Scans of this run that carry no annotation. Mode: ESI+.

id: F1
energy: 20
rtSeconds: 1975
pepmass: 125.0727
peak_list:
  - [84.0442, 559]
  - [125.0716, 1000]

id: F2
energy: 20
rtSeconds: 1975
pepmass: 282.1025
peak_list:
  - [73.0292, 1000]
  - [265.0045, 438]
  - [282.1023, 563]

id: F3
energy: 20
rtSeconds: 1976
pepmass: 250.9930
peak_list:
  - [196.9657, 565]
  - [223.9765, 1000]
  - [241.9874, 834]

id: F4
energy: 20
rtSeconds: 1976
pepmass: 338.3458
peak_list:
  - [90.0552, 845]
  - [338.3429, 1000]

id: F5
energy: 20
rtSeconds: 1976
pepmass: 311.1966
peak_list:
  - [91.0553, 1000]
  - [149.0237, 398]
  - [223.1130, 265]

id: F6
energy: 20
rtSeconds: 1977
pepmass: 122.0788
peak_list:
  - [122.0974, 1000]

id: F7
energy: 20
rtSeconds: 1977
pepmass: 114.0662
peak_list:
  - [70.0656, 948]
  - [114.0667, 1000]

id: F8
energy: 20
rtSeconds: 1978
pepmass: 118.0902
peak_list:
  - [72.0818, 1000]

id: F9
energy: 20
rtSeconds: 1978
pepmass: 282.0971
peak_list:
  - [73.0286, 1000]

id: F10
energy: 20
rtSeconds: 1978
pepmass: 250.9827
peak_list:
  - [196.9647, 501]
  - [223.9770, 863]
  - [241.9871, 1000]

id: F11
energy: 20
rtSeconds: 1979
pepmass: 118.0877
peak_list:
  - [72.0815, 1000]

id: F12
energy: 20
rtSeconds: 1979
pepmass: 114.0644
peak_list:
  - [70.0658, 482]
  - [114.0670, 1000]

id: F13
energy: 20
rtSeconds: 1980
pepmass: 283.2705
peak_list:
  - [73.0285, 1000]

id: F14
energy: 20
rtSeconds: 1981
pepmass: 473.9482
peak_list:
  - [464.9588, 1000]

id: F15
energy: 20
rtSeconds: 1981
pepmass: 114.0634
peak_list:
  - [70.0658, 715]
  - [114.0659, 1000]

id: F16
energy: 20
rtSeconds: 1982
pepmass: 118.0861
peak_list:
  - [72.0816, 1000]

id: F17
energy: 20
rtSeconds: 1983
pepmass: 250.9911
peak_list:
  - [196.9659, 592]
  - [223.9776, 1000]
  - [241.9884, 873]
  - [250.9884, 579]

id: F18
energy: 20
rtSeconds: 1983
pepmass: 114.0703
peak_list:
  - [70.0653, 597]
  - [114.0674, 1000]

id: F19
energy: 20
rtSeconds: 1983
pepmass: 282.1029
peak_list:
  - [73.0288, 1000]
  - [282.1006, 821]

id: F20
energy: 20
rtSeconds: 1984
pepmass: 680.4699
peak_list:
  - [607.3973, 205]
  - [608.3915, 126]
  - [663.4546, 1000]
  - [664.4600, 566]
  - [665.4592, 125]

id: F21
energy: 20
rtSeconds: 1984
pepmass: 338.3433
peak_list:
  - [90.0556, 610]
  - [95.0861, 462]
  - [338.3424, 1000]

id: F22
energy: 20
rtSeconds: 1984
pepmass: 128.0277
peak_list:
  - [93.0577, 1000]

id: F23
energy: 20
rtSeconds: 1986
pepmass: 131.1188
peak_list:
  - [86.0972, 1000]

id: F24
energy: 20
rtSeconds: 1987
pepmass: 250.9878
peak_list:
  - [196.9662, 796]
  - [223.9767, 1000]
  - [241.9879, 894]
  - [250.9885, 613]

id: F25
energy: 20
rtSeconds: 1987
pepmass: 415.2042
peak_list:
  - [119.0862, 1000]

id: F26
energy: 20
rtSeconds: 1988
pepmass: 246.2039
peak_list:
  - [246.2064, 1000]

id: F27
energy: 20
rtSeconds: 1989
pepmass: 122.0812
peak_list:
  - [122.0964, 1000]

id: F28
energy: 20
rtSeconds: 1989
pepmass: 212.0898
peak_list:
  - [212.0960, 1000]

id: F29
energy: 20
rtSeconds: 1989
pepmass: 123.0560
peak_list:
  - [84.0445, 1000]

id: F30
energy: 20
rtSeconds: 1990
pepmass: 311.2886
peak_list:
  - [91.0548, 1000]
  - [149.0250, 371]

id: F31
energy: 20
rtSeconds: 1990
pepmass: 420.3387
peak_list:
  - [171.1390, 1000]

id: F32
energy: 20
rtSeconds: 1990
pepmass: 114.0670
peak_list:
  - [70.0654, 1000]
  - [114.0669, 794]

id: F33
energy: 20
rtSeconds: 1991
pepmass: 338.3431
peak_list:
  - [97.1019, 606]
  - [338.3412, 1000]

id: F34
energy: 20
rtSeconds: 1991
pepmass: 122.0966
peak_list:
  - [122.0975, 1000]

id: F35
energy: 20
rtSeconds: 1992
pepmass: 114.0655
peak_list:
  - [70.0656, 935]
  - [114.0668, 1000]

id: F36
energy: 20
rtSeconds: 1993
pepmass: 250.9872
peak_list:
  - [196.9661, 529]
  - [223.9772, 1000]
  - [241.9875, 805]
  - [250.9874, 630]

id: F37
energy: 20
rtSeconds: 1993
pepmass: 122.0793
peak_list:
  - [122.0973, 1000]

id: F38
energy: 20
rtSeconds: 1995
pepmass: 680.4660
peak_list:
  - [607.3953, 224]
  - [608.3921, 106]
  - [663.4554, 1000]
  - [664.4569, 500]
  - [665.4634, 97]

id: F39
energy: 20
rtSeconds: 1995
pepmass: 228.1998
peak_list:
  - [67.0544, 562]
  - [81.0703, 754]
  - [83.0863, 543]
  - [95.0862, 1000]
  - [100.1128, 499]
  - [109.1024, 743]

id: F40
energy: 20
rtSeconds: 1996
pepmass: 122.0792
peak_list:
  - [122.0973, 1000]

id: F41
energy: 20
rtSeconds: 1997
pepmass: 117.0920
peak_list:
  - [70.0664, 236]
  - [72.0817, 1000]

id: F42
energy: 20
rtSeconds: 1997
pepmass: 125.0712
peak_list:
  - [84.0445, 675]
  - [125.0722, 1000]

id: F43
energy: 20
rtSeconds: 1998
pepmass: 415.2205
peak_list:
  - [119.0865, 1000]

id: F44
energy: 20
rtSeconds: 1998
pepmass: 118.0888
peak_list:
  - [70.0661, 206]
  - [72.0814, 1000]

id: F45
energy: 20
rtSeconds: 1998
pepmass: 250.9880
peak_list:
  - [196.9658, 544]
  - [223.9769, 784]
  - [241.9886, 1000]
  - [250.9866, 369]

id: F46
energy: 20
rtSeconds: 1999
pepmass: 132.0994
peak_list:
  - [86.0972, 1000]

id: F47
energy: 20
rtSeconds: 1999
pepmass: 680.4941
peak_list:
  - [607.3926, 221]
  - [608.3883, 97]
  - [663.4561, 1000]
  - [664.4600, 461]
  - [665.4650, 157]

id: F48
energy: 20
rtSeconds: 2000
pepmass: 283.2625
peak_list:
  - [73.0294, 1000]

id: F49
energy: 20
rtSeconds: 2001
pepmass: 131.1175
peak_list:
  - [86.0969, 1000]
  - [131.1202, 488]

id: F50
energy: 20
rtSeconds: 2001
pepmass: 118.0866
peak_list:
  - [72.0815, 1000]

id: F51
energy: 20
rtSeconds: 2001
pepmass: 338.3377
peak_list:
  - [90.0562, 1000]

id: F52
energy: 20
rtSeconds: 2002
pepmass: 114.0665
peak_list:
  - [70.0654, 1000]
  - [114.0659, 962]

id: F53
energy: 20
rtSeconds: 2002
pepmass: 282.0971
peak_list:
  - [73.0295, 840]
  - [282.1003, 1000]

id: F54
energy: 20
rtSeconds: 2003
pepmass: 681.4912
peak_list:
  - [607.3904, 196]
  - [608.3989, 112]
  - [663.4523, 1000]
  - [664.4595, 514]
  - [665.4611, 149]

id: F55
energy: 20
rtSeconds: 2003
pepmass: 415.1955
peak_list:
  - [119.0859, 1000]

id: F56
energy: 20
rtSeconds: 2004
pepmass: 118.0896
peak_list:
  - [72.0812, 1000]

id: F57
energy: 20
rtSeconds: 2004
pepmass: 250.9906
peak_list:
  - [196.9658, 691]
  - [223.9756, 1000]
  - [241.9856, 667]
  - [250.9884, 472]

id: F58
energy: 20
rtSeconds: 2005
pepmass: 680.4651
peak_list:
  - [607.3961, 287]
  - [608.4030, 158]
  - [663.4576, 1000]
  - [664.4598, 595]
  - [665.4702, 153]

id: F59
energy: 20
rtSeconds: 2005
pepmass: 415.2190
peak_list:
  - [119.0856, 1000]

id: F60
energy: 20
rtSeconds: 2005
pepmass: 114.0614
peak_list:
  - [70.0659, 1000]

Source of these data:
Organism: Homo sapiens
MS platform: Bruker Impact II QqTOF
Study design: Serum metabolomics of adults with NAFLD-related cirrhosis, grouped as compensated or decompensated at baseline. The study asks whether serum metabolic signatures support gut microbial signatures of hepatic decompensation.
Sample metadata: clinical group: compensated NAFLD-related cirrhosis; material: serum; method: HILIC; SeQuant ZIC-pHILIC Column; Bruker Impact II QqTOF; chromatography: HILIC; SeQuant ZIC-pHILIC Column
Project: Cirrhosis-related metabolomics study
